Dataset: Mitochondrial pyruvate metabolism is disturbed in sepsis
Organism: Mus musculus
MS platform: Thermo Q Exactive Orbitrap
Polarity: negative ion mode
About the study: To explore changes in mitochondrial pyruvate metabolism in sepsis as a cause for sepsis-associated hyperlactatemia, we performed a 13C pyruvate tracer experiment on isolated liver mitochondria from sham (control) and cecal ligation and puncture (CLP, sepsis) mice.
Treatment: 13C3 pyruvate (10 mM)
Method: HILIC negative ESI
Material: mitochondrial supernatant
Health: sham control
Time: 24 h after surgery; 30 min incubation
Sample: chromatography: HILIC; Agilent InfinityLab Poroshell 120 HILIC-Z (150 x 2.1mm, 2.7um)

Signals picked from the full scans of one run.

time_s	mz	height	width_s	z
1718	322.237	8.5e5	48	-
1718	234.157	7.3e5	14	-
1718	326.224	4.5e5	6	-
1718	326.242	4.2e5	7	-
1718	495.307	3.7e5	41	-
1718	426.321	3.4e5	13	-
1719	411.285	2.3e6	62	-
1719	350.231	2.0e6	16	-
1719	477.333	1.8e6	16	1
1719	311.221	9.1e5	11	-
1719	265.138	4.8e5	7	-
1719	278.211	3.4e5	9	-
1719	269.211	1.3e6	33	1
1719	349.284	7.2e5	22	-
1719	493.364	4.5e5	25	-
1719	819.593	3.1e5	4	-
1720	100.934	9.0e6	99	-
1720	354.263	1.8e6	23	-
1720	266.147	1.0e6	11	-
1720	347.203	5.7e5	16	-
1720	96.960	4.4e5	15	-
1720	368.152	4.3e5	45	-
1720	96.960	5.4e5	11	-
1720	453.288	3.9e5	13	-
1721	370.277	8.4e5	25	-
1721	429.332	4.5e5	21	-
1721	818.582	4.1e5	12	-
1721	437.106	3.3e5	11	-
1722	265.141	7.8e5	5	-
1722	147.030	4.4e5	202	-
1722	347.149	4.2e5	10	-
1723	429.296	1.6e6	21	1
1723	423.321	1.1e6	42	-
1723	295.238	7.4e5	14	-
1723	299.232	2.8e6	17	1
1723	401.301	5.9e5	18	-
1723	355.266	3.5e5	25	-
1724	398.290	1.1e6	48	-
1724	384.274	1.0e6	31	-
1724	338.268	6.3e5	63	-
